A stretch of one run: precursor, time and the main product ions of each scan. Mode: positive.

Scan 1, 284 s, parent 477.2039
x <- c(376.165, 315.933, 313.751, 301.741, 291.873, 277.283, 263.057, 251.177, 250.179, 247.230, 244.191, 233.002, 213.036, 202.968, 201.067, 136.926, 115.007, 107.012)
rel_int <- c(11, 9, 6, 18, 12, 10, 12, 33, 100, 13, 15, 9, 12, 9, 12, 8, 11, 14)

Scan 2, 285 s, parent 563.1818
x <- c(532.831, 478.792, 466.792, 426.161, 422.475, 391.878, 339.085, 332.866, 314.891, 300.929, 298.840, 295.865, 295.095, 267.137, 266.149, 250.180, 238.988, 155.069)
rel_int <- c(49, 58, 42, 51, 60, 45, 100, 55, 55, 58, 48, 40, 48, 45, 60, 69, 45, 51)

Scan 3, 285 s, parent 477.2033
x <- c(475.310, 427.991, 349.939, 280.054, 264.133, 254.058, 251.180, 250.178, 249.146, 235.264, 233.920, 213.135, 205.109, 191.895, 178.945, 173.133, 149.022, 117.063)
rel_int <- c(9, 9, 12, 7, 10, 7, 32, 100, 10, 13, 8, 11, 14, 8, 9, 14, 10, 8)

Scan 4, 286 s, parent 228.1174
x <- c(226.151, 216.036, 208.946, 202.211, 185.116, 138.974, 133.100, 123.117, 120.956, 110.106, 109.101, 107.082, 105.071, 95.082)
rel_int <- c(40, 33, 30, 12, 62, 40, 44, 40, 35, 29, 100, 47, 51, 40)

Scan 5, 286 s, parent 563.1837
x <- c(561.365, 537.809, 467.270, 451.326, 446.859, 422.414, 410.994, 361.144, 345.837, 342.735, 339.084, 312.877, 262.944, 250.179, 248.913, 206.911, 192.049, 98.060)
rel_int <- c(79, 71, 86, 72, 69, 95, 84, 72, 72, 74, 79, 62, 86, 76, 79, 62, 100, 98)

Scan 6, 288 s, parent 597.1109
x <- c(551.305, 542.273, 541.240, 412.216, 356.140, 320.984, 318.133, 273.116, 264.087, 262.072, 234.191, 217.051, 180.102, 155.933, 153.107, 152.102, 140.108, 95.085)
rel_int <- c(27, 32, 25, 38, 40, 23, 41, 34, 38, 54, 36, 31, 54, 23, 23, 32, 100, 30)

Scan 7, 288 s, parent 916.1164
x <- c(459.217, 458.215, 440.204, 414.215, 413.216, 412.210, 402.152, 357.142, 356.146, 318.130, 301.105, 264.084, 262.074, 245.046, 198.110, 181.107, 180.102, 140.105)
rel_int <- c(39, 100, 13, 8, 50, 62, 21, 7, 14, 27, 24, 12, 11, 15, 10, 7, 66, 20)

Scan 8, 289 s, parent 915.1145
x <- c(459.222, 458.217, 441.211, 440.202, 413.214, 412.212, 402.154, 356.147, 330.132, 318.132, 301.108, 273.111, 264.085, 245.047, 198.108, 180.102, 152.107, 140.107)
rel_int <- c(27, 100, 9, 16, 20, 61, 7, 17, 7, 14, 20, 8, 9, 8, 7, 50, 7, 8)

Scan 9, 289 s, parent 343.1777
x <- c(242.999, 242.242, 241.233, 240.233, 240.196, 227.749, 227.062, 214.075, 209.147, 196.926, 189.093, 185.091, 183.177, 155.995, 132.904, 125.991, 123.117, 119.087)
rel_int <- c(7, 13, 19, 100, 10, 9, 19, 14, 15, 7, 7, 12, 9, 10, 5, 12, 22, 11)

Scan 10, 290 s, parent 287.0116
x <- c(264.997, 262.089, 247.180, 239.996, 216.068, 205.049, 200.002, 197.040, 165.020, 159.040, 154.032, 151.004, 149.056, 148.998, 131.013, 128.003, 125.006, 101.007)
rel_int <- c(79, 93, 64, 74, 71, 81, 69, 70, 84, 69, 67, 63, 100, 64, 73, 73, 66, 64)

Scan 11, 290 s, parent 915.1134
x <- c(460.222, 459.220, 458.216, 441.208, 440.205, 414.220, 413.215, 412.211, 402.154, 356.150, 318.133, 301.106, 264.086, 262.069, 245.046, 181.105, 180.102, 140.107)
rel_int <- c(7, 22, 100, 6, 11, 5, 19, 67, 11, 21, 24, 28, 7, 8, 10, 8, 46, 12)

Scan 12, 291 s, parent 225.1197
x <- c(211.005, 151.077, 149.059, 144.126, 143.117, 120.947, 119.968, 114.985, 109.114, 102.118, 100.113)
rel_int <- c(37, 58, 49, 51, 100, 46, 53, 56, 66, 71, 43)

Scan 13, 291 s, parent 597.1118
x <- c(551.309, 495.243, 439.230, 413.217, 412.209, 358.166, 356.141, 318.126, 301.109, 274.068, 264.084, 262.069, 245.047, 217.050, 205.048, 180.100, 140.108, 95.088)
rel_int <- c(34, 30, 30, 36, 91, 48, 34, 78, 36, 24, 37, 25, 43, 34, 27, 100, 76, 28)

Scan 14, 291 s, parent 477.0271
x <- c(458.113, 440.108, 413.210, 412.219, 356.144, 318.125, 269.192, 263.137, 251.180, 250.178, 237.167, 221.050, 198.112, 157.101, 153.115, 147.113, 143.086, 121.069)
rel_int <- c(98, 79, 45, 64, 49, 59, 52, 67, 62, 100, 45, 43, 43, 55, 48, 64, 43, 49)

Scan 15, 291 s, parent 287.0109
x <- c(244.092, 239.007, 234.069, 231.016, 229.021, 219.060, 215.054, 205.048, 198.059, 197.045, 194.046, 183.034, 179.041, 169.018, 165.020, 155.004, 100.995, 95.082)
rel_int <- c(48, 50, 50, 57, 47, 49, 72, 100, 47, 57, 54, 54, 48, 58, 80, 48, 46, 46)

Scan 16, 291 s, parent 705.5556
x <- c(650.232, 649.219, 547.214, 515.175, 514.173, 481.203, 480.193, 458.219, 458.106, 440.838, 440.092, 414.209, 412.214, 220.074, 217.047, 180.099, 140.112, 105.031)
rel_int <- c(42, 59, 42, 47, 75, 52, 100, 68, 49, 44, 54, 49, 58, 43, 47, 53, 43, 54)

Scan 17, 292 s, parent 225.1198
x <- c(202.982, 194.087, 190.989, 182.835, 158.087, 155.069, 147.078, 144.894, 143.120, 141.122, 134.947, 133.103, 121.100, 109.060, 101.117)
rel_int <- c(4, 8, 12, 4, 12, 7, 13, 11, 100, 16, 16, 11, 13, 12, 9)

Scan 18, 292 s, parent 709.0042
x <- c(651.218, 650.222, 649.221, 590.198, 589.200, 529.181, 501.193, 467.163, 279.143, 245.150, 217.044, 194.126, 181.108, 168.095, 165.085, 131.088, 109.910, 105.034)
rel_int <- c(21, 62, 100, 14, 22, 14, 13, 13, 18, 14, 16, 14, 22, 15, 13, 13, 13, 34)

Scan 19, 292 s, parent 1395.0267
x <- c(711.253, 710.249, 709.246)
rel_int <- c(11, 46, 100)

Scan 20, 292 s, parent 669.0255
x <- c(445.182, 325.142, 307.132, 297.147, 295.132, 279.136, 266.115, 265.120, 251.146, 241.120, 237.124, 223.112, 221.095, 209.135, 207.117, 181.101, 159.082, 105.034)
rel_int <- c(29, 83, 39, 53, 51, 42, 31, 38, 37, 60, 30, 35, 39, 40, 32, 33, 31, 100)

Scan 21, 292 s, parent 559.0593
x <- c(499.227, 440.107, 429.273, 379.186, 357.207, 338.181, 336.796, 332.953, 319.157, 279.172, 271.183, 237.158, 233.117, 223.105, 207.111, 155.084, 137.180, 105.072)
rel_int <- c(100, 34, 44, 45, 36, 33, 39, 42, 33, 37, 42, 44, 42, 47, 33, 36, 33, 39)

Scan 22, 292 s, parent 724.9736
x <- c(643.099, 641.283, 635.249, 441.315, 429.983, 419.450, 412.218, 403.032, 400.108, 385.010, 384.838, 339.211, 320.934, 308.283, 297.147, 278.962, 211.135, 100.093)
rel_int <- c(75, 77, 62, 81, 62, 58, 85, 58, 68, 74, 64, 64, 75, 81, 60, 81, 100, 85)

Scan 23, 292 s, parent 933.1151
x <- c(712.247, 711.246, 710.249, 709.244, 708.922, 706.215, 650.228, 649.220, 590.210, 480.185, 425.161)
rel_int <- c(5, 16, 32, 100, 3, 5, 5, 9, 4, 4, 4)

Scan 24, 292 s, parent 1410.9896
x <- c(730.229, 728.226, 727.223, 726.225, 725.219, 710.255)
rel_int <- c(3, 4, 20, 39, 100, 3)

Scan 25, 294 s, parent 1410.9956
x <- c(728.226, 727.228, 726.223, 725.220)
rel_int <- c(6, 17, 50, 100)

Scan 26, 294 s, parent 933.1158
x <- c(712.232, 711.252, 710.249, 709.247, 650.225, 649.215, 590.197, 589.197, 533.075, 455.008, 346.948, 337.161, 325.137, 313.142, 267.706, 244.269, 197.102, 123.084)
rel_int <- c(7, 19, 54, 100, 9, 12, 7, 6, 7, 6, 6, 6, 6, 6, 6, 7, 6, 7)

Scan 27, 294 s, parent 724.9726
x <- c(709.214, 666.222, 661.966, 618.190, 597.197, 557.726, 501.175, 498.119, 468.402, 452.223, 395.080, 340.234, 259.723, 256.131, 213.231, 210.988, 181.095, 95.121)
rel_int <- c(85, 67, 75, 60, 52, 100, 50, 80, 55, 70, 90, 70, 63, 90, 60, 70, 78, 43)

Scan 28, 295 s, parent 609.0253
x <- c(385.160, 343.150, 325.142, 307.131, 295.131, 283.130, 279.138, 267.137, 265.123, 253.122, 249.131, 247.113, 241.123, 237.123, 169.066, 161.061, 155.086, 105.034)
rel_int <- c(34, 29, 60, 33, 47, 33, 29, 33, 58, 29, 45, 32, 50, 35, 31, 28, 31, 100)

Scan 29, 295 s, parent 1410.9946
x <- c(728.217, 727.223, 726.222, 725.219)
rel_int <- c(5, 19, 42, 100)

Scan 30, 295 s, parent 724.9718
x <- c(718.096, 713.151, 602.377, 496.245, 471.222, 451.165, 445.228, 444.070, 357.206, 325.129, 296.844, 274.202, 159.115, 148.086)
rel_int <- c(51, 100, 96, 91, 49, 91, 66, 55, 55, 96, 11, 21, 62, 100)

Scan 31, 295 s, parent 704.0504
x <- c(676.737, 649.222, 589.208, 445.182, 325.140, 313.144, 307.134, 297.150, 295.128, 283.136, 265.122, 241.121, 237.129, 225.089, 181.098, 177.030, 123.045, 105.034)
rel_int <- c(21, 91, 38, 34, 46, 33, 35, 22, 24, 22, 24, 21, 24, 19, 24, 20, 19, 100)

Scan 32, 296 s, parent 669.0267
x <- c(385.163, 343.153, 325.143, 313.144, 307.131, 295.133, 283.131, 279.137, 267.139, 265.122, 247.111, 241.120, 237.126, 223.112, 207.115, 193.099, 181.098, 105.035)
rel_int <- c(27, 23, 82, 31, 32, 49, 40, 23, 23, 43, 29, 27, 33, 39, 25, 26, 23, 100)

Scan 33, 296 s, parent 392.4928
x <- c(353.104, 253.088, 216.094, 201.089, 196.007, 190.085, 183.136, 183.112, 165.097, 158.991, 158.107, 155.076, 149.023, 145.070, 129.065, 123.042, 105.038, 99.076)
rel_int <- c(55, 49, 53, 49, 47, 47, 54, 49, 66, 49, 51, 75, 100, 63, 46, 84, 94, 46)

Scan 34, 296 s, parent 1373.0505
x <- c(507.206, 447.181, 445.178, 386.165, 385.164, 367.151, 343.156, 326.145, 325.141, 313.144, 307.133, 295.133, 283.133, 265.124, 253.125, 223.109, 181.081, 105.034)
rel_int <- c(27, 41, 42, 44, 94, 59, 31, 49, 100, 30, 62, 52, 49, 25, 24, 29, 33, 80)

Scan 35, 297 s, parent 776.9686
x <- c(774.214, 711.258, 710.245, 709.738, 709.321, 709.246, 657.201, 649.234, 623.381, 590.237, 547.200, 466.353, 377.138, 347.073, 343.085, 327.110, 326.141, 325.151)
rel_int <- c(11, 10, 60, 13, 13, 100, 12, 24, 9, 11, 10, 10, 11, 9, 10, 10, 10, 15)

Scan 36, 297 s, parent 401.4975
x <- c(235.029, 227.085, 215.113, 209.098, 206.084, 201.089, 185.137, 181.098, 175.941, 173.023, 166.075, 160.988, 156.980, 145.069, 128.062, 123.044, 105.034, 98.977)
rel_int <- c(38, 43, 36, 38, 37, 38, 38, 42, 35, 40, 39, 65, 35, 35, 56, 49, 100, 62)

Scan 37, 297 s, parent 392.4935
x <- c(383.114, 341.079, 317.070, 277.114, 265.120, 248.992, 209.090, 195.081, 173.070, 171.073, 166.083, 161.097, 155.054, 154.084, 141.070, 133.076, 132.956, 105.038)
rel_int <- c(38, 38, 39, 41, 42, 39, 53, 44, 39, 37, 42, 40, 40, 55, 41, 54, 45, 100)

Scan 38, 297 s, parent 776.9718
x <- c(710.226, 709.239, 702.767, 660.066, 651.230, 649.222, 586.317, 526.724, 467.170, 466.817, 373.107, 362.155, 350.397, 303.198, 298.177, 268.133, 181.087, 157.078)
rel_int <- c(35, 100, 20, 19, 23, 34, 19, 24, 20, 21, 19, 19, 20, 21, 19, 18, 22, 24)

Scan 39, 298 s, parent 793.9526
x <- c(754.385, 722.852, 711.266, 710.257, 709.250, 666.165, 607.012, 540.799, 522.289, 485.588, 449.197, 448.177, 442.833, 257.004, 248.113, 236.111, 221.097, 179.185)
rel_int <- c(38, 38, 33, 52, 100, 34, 41, 30, 45, 33, 36, 33, 60, 40, 36, 44, 31, 28)

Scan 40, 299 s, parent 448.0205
x <- c(435.115, 405.100, 323.220, 293.088, 248.913, 245.060, 243.952, 231.110, 229.021, 213.051, 206.185, 187.073, 176.060, 175.005, 165.084, 164.084, 150.073, 122.077)
rel_int <- c(100, 75, 85, 96, 81, 79, 87, 81, 71, 83, 77, 79, 98, 85, 79, 92, 73, 96)

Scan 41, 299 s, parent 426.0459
x <- c(205.087, 194.116, 189.092, 177.088, 176.082, 166.093, 165.091, 164.084, 162.090, 161.062, 159.079, 151.075, 150.068, 149.061, 147.070, 135.046, 121.064, 105.070)
rel_int <- c(29, 14, 18, 16, 11, 13, 100, 14, 9, 9, 8, 13, 53, 9, 12, 18, 8, 10)

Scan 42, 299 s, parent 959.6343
x <- c(944.015, 828.961, 690.794, 681.213, 652.831, 612.679, 538.460, 537.390, 535.356, 451.173, 449.178, 448.172, 426.182, 416.812, 401.112, 366.935, 275.143, 188.065)
rel_int <- c(14, 17, 15, 15, 17, 14, 14, 14, 14, 14, 33, 100, 16, 17, 15, 15, 15, 16)

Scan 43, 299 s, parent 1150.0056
x <- c(1084.826, 1071.572, 991.180, 826.814, 748.259, 728.369, 727.259, 727.206, 726.209, 725.223, 692.946, 611.241, 449.181, 448.170, 398.851, 390.740, 379.256, 226.183)
rel_int <- c(30, 31, 31, 31, 29, 31, 31, 51, 37, 76, 27, 29, 35, 100, 33, 31, 34, 41)

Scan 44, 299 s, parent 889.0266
x <- c(886.549, 723.586, 693.051, 662.164, 654.092, 630.113, 590.097, 528.759, 513.250, 466.155, 465.149, 464.148, 448.160, 430.854, 401.914, 397.842, 289.169, 135.000)
rel_int <- c(29, 35, 31, 37, 35, 32, 32, 30, 31, 35, 31, 100, 45, 30, 34, 38, 33, 34)

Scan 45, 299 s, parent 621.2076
x <- c(595.680, 581.100, 497.151, 493.187, 479.288, 461.868, 448.170, 400.809, 377.854, 373.244, 359.810, 355.144, 330.170, 310.151, 271.035, 230.110, 165.055, 157.100)
rel_int <- c(44, 34, 39, 31, 34, 36, 100, 33, 38, 29, 32, 51, 46, 45, 34, 34, 46, 34)

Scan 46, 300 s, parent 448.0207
x <- c(431.254, 355.166, 302.073, 301.053, 280.983, 276.865, 263.115, 263.066, 236.046, 212.058, 201.024, 185.053, 165.092, 164.085, 163.030, 160.990, 149.058, 134.997)
rel_int <- c(53, 47, 54, 51, 44, 45, 45, 54, 53, 42, 44, 100, 85, 83, 53, 43, 90, 44)

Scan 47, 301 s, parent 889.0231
x <- c(795.076, 694.046, 584.732, 466.157, 465.152, 464.146, 449.181, 448.178, 442.108, 435.128, 429.706, 411.987, 401.929, 381.783, 377.981, 245.081, 229.051, 216.923)
rel_int <- c(26, 26, 46, 30, 42, 100, 30, 47, 32, 25, 31, 35, 57, 27, 32, 39, 34, 30)

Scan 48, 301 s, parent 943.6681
x <- c(834.039, 659.156, 633.579, 519.291, 517.293, 517.225, 485.000, 449.175, 448.170, 434.953, 395.064, 392.418, 300.991, 200.066, 188.961, 150.066, 119.130, 107.966)
rel_int <- c(29, 27, 27, 27, 38, 32, 27, 50, 100, 33, 29, 48, 28, 27, 28, 40, 27, 44)

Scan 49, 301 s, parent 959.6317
x <- c(842.476, 587.764, 555.148, 544.252, 537.402, 502.485, 468.901, 450.203, 449.218, 449.172, 448.172, 447.835, 413.758, 264.958, 237.054, 232.194, 206.256, 165.051)
rel_int <- c(12, 13, 14, 15, 31, 14, 13, 13, 14, 30, 100, 11, 15, 18, 15, 14, 17, 17)

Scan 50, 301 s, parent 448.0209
x <- c(433.103, 350.136, 318.844, 308.104, 306.109, 300.076, 287.099, 249.058, 242.076, 232.106, 231.092, 214.089, 211.060, 210.011, 180.987, 180.014, 164.080, 103.051)
rel_int <- c(51, 48, 50, 49, 46, 47, 57, 45, 100, 47, 49, 46, 50, 58, 49, 56, 49, 54)

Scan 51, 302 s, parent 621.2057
x <- c(569.301, 529.894, 527.135, 506.952, 409.180, 409.015, 389.244, 351.082, 347.957, 344.180, 343.656, 331.212, 311.165, 288.922, 227.055, 201.086, 193.118, 180.947)
rel_int <- c(85, 81, 83, 94, 83, 88, 100, 90, 85, 81, 90, 92, 94, 96, 81, 90, 85, 90)

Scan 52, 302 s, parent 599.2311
x <- c(541.228, 474.854, 449.165, 448.219, 445.169, 439.226, 329.005, 280.157, 279.168, 224.146, 221.138, 196.900, 174.085, 173.077, 136.089, 119.085, 117.089, 99.084)
rel_int <- c(64, 41, 44, 46, 36, 40, 33, 40, 41, 37, 56, 36, 33, 100, 32, 47, 32, 42)

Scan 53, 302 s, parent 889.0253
x <- c(870.826, 844.285, 826.922, 776.159, 749.593, 748.443, 555.410, 526.199, 470.190, 466.202, 466.157, 465.152, 464.141, 449.150, 426.185, 423.904, 198.978, 173.862)
rel_int <- c(37, 36, 44, 40, 32, 34, 35, 46, 38, 34, 38, 83, 100, 37, 37, 45, 39, 37)

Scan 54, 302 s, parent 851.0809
x <- c(597.891, 451.943, 432.983, 427.196, 426.191, 406.182, 392.280, 375.937, 223.123, 219.092, 203.039, 194.118, 177.086, 168.141, 165.090, 163.918, 139.140, 134.069)
rel_int <- c(18, 19, 16, 17, 100, 18, 18, 19, 27, 21, 16, 16, 20, 22, 43, 19, 18, 19)

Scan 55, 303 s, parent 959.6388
x <- c(652.870, 541.224, 538.389, 537.390, 529.152, 449.170, 448.169, 426.884, 416.783, 385.130, 355.065, 336.258, 302.249, 267.061, 203.930, 158.959, 157.854, 146.091)
rel_int <- c(21, 20, 25, 32, 21, 76, 100, 25, 24, 22, 21, 29, 24, 27, 26, 33, 31, 34)

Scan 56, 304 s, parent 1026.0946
x <- c(750.731, 675.039, 606.164, 542.256, 541.236, 480.212, 449.192, 449.159, 448.160, 394.803, 372.023, 271.926, 265.953, 224.149, 220.124, 187.111, 143.088, 133.096)
rel_int <- c(37, 36, 35, 44, 100, 34, 45, 32, 36, 43, 44, 36, 34, 41, 41, 38, 48, 37)

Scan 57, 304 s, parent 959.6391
x <- c(741.359, 713.076, 537.438, 537.393, 489.181, 449.166, 448.173, 430.177, 385.232, 381.281, 339.184, 312.869, 305.086, 293.040, 279.174, 260.095, 165.053, 123.083)
rel_int <- c(40, 41, 41, 100, 36, 41, 74, 38, 35, 42, 43, 60, 46, 38, 43, 35, 38, 42)

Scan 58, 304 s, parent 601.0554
x <- c(542.252, 541.243, 482.217, 297.194, 266.122, 251.182, 241.929, 236.156, 230.121, 225.986, 225.128, 222.148, 221.133, 201.092, 139.109, 133.096, 117.095, 109.075)
rel_int <- c(53, 100, 28, 26, 28, 40, 25, 35, 27, 31, 26, 48, 30, 26, 30, 27, 33, 34)

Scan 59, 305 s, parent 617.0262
x <- c(520.507, 470.781, 389.203, 387.861, 356.901, 320.873, 269.219, 261.165, 253.278, 235.163, 233.150, 191.035, 189.126, 139.088, 133.982, 132.090, 119.045, 117.090)
rel_int <- c(65, 61, 58, 62, 85, 55, 74, 89, 55, 62, 100, 53, 65, 70, 56, 62, 68, 53)

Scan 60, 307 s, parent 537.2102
x <- c(462.925, 401.160, 394.171, 366.859, 361.046, 355.234, 336.069, 335.194, 332.935, 322.047, 319.104, 279.301, 255.847, 250.174, 236.965, 179.065, 129.987, 95.084)
rel_int <- c(52, 70, 100, 54, 67, 75, 65, 51, 95, 62, 57, 70, 56, 67, 52, 68, 51, 79)

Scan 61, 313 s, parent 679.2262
x <- c(671.028, 563.508, 542.800, 532.610, 500.122, 499.817, 431.060, 371.256, 347.671, 338.166, 309.990, 290.206, 263.189, 195.103, 165.056, 159.090, 155.054, 132.988)
rel_int <- c(68, 63, 63, 73, 68, 58, 65, 67, 65, 63, 98, 88, 87, 75, 63, 75, 100, 93)

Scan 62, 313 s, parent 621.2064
x <- c(619.343, 617.249, 591.045, 573.155, 483.017, 458.517, 427.831, 418.171, 393.298, 380.998, 344.062, 328.198, 313.811, 281.160, 235.094, 199.138, 189.161, 128.950)
rel_int <- c(100, 63, 85, 91, 70, 91, 61, 65, 65, 85, 83, 83, 61, 89, 91, 70, 65, 70)

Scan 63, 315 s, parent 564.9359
x <- c(563.374, 563.296, 450.172, 436.967, 384.995, 347.995, 345.212, 308.035, 305.010, 301.219, 274.143, 259.990, 245.905, 244.982, 223.144, 206.005, 165.963, 105.076)
rel_int <- c(35, 33, 47, 100, 42, 37, 34, 39, 40, 45, 36, 35, 39, 40, 35, 40, 42, 52)

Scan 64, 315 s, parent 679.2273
x <- c(671.735, 640.990, 633.299, 607.787, 569.652, 567.730, 544.866, 540.762, 456.852, 437.202, 418.346, 412.832, 405.344, 392.209, 297.802, 273.175, 271.212, 243.933)
rel_int <- c(98, 73, 76, 76, 78, 87, 73, 80, 100, 75, 96, 76, 98, 96, 71, 84, 69, 85)

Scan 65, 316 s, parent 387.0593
x <- c(385.299, 331.131, 309.153, 308.845, 284.256, 276.071, 275.073, 265.133, 231.083, 227.046, 221.855, 203.064, 176.026, 175.014, 165.059, 158.929, 150.032, 95.089)
rel_int <- c(19, 100, 32, 41, 33, 38, 36, 33, 25, 28, 46, 25, 38, 62, 22, 39, 40, 58)

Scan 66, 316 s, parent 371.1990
x <- c(328.945, 299.054, 276.998, 270.278, 269.272, 268.265, 255.233, 242.961, 236.956, 233.753, 230.931, 227.187, 211.207, 201.098, 172.113, 161.049, 147.114, 103.045)
rel_int <- c(11, 9, 10, 11, 12, 100, 11, 10, 15, 11, 11, 8, 13, 8, 11, 14, 9, 11)

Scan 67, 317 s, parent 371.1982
x <- c(326.854, 270.262, 269.268, 268.263, 268.195, 254.074, 215.133, 200.148, 189.117, 186.931, 175.965, 143.084, 135.115, 128.950, 109.102)
rel_int <- c(25, 20, 13, 100, 10, 25, 22, 22, 6, 21, 15, 20, 25, 22, 15)

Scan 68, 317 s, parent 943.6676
x <- c(813.891, 784.878, 748.014, 699.094, 686.224, 676.841, 621.797, 582.795, 565.125, 537.396, 443.051, 429.145, 427.135, 379.915, 358.083, 295.923, 160.970, 158.959)
rel_int <- c(38, 38, 44, 42, 41, 38, 41, 43, 58, 74, 50, 39, 100, 47, 37, 44, 52, 43)

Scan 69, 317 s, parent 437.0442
x <- c(367.389, 346.859, 344.070, 319.790, 303.122, 242.112, 169.054, 130.997)
rel_int <- c(100, 67, 12, 98, 70, 56, 49, 95)

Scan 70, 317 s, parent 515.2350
x <- c(513.327, 406.142, 402.205, 322.058, 290.060, 277.107, 276.035, 263.028, 248.007, 234.036, 233.029, 181.054, 164.949, 163.086, 155.017, 143.013, 115.028, 105.002)
rel_int <- c(32, 30, 34, 32, 32, 30, 40, 28, 27, 26, 28, 33, 36, 36, 31, 100, 38, 47)

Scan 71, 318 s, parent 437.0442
x <- c(422.320, 418.130, 409.841, 407.182, 373.157, 360.653, 346.952, 303.121, 303.066, 285.795, 274.971, 259.964, 236.928, 228.849, 219.104, 215.060, 166.058, 120.894)
rel_int <- c(77, 48, 51, 49, 57, 40, 41, 100, 55, 59, 42, 46, 39, 48, 52, 53, 48, 43)

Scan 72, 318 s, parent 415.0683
x <- c(340.116, 330.206, 279.098, 183.869, 183.066, 175.037, 165.056, 159.125, 136.082, 133.062, 120.091, 119.085, 117.073, 115.041, 110.058, 107.087, 105.069, 103.049)
rel_int <- c(13, 13, 9, 9, 14, 12, 10, 14, 14, 26, 31, 100, 13, 12, 10, 21, 13, 11)

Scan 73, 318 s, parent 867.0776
x <- c(725.289, 456.160, 455.165, 454.354, 454.172, 454.061, 453.904, 453.166, 452.828, 421.037, 390.096, 380.353, 303.122, 282.142, 249.287, 202.840, 156.846, 135.002)
rel_int <- c(5, 5, 12, 4, 15, 4, 4, 100, 4, 4, 4, 6, 4, 4, 4, 5, 4, 4)

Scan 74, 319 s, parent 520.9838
x <- c(438.188, 437.227, 437.193, 414.702, 337.058, 329.003, 322.044, 290.063, 254.033, 240.887, 213.164, 211.934, 194.032, 175.076, 169.100, 167.085, 140.024, 124.994)
rel_int <- c(29, 34, 100, 34, 35, 53, 31, 55, 24, 30, 49, 61, 34, 20, 39, 35, 44, 57)

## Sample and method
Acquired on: maXis
Preparation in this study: Compounds diluted from 10 mM DMSO stock to 10 µM in methanol; Kinetex C18 column, 7 min water-acetonitrile gradient with 0.1% formic acid; maXis qTOF, positive ESI, data-dependent MS/MS.
Study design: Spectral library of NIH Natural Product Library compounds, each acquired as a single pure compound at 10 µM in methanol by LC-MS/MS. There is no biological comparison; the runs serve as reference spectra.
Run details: material: natural product library compound MLS000517276; run type: standard; method: Bruker maXis qTOF, positive ESI, C18 reversed phase LC-MS/MS
Data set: NIH Natural Products Library
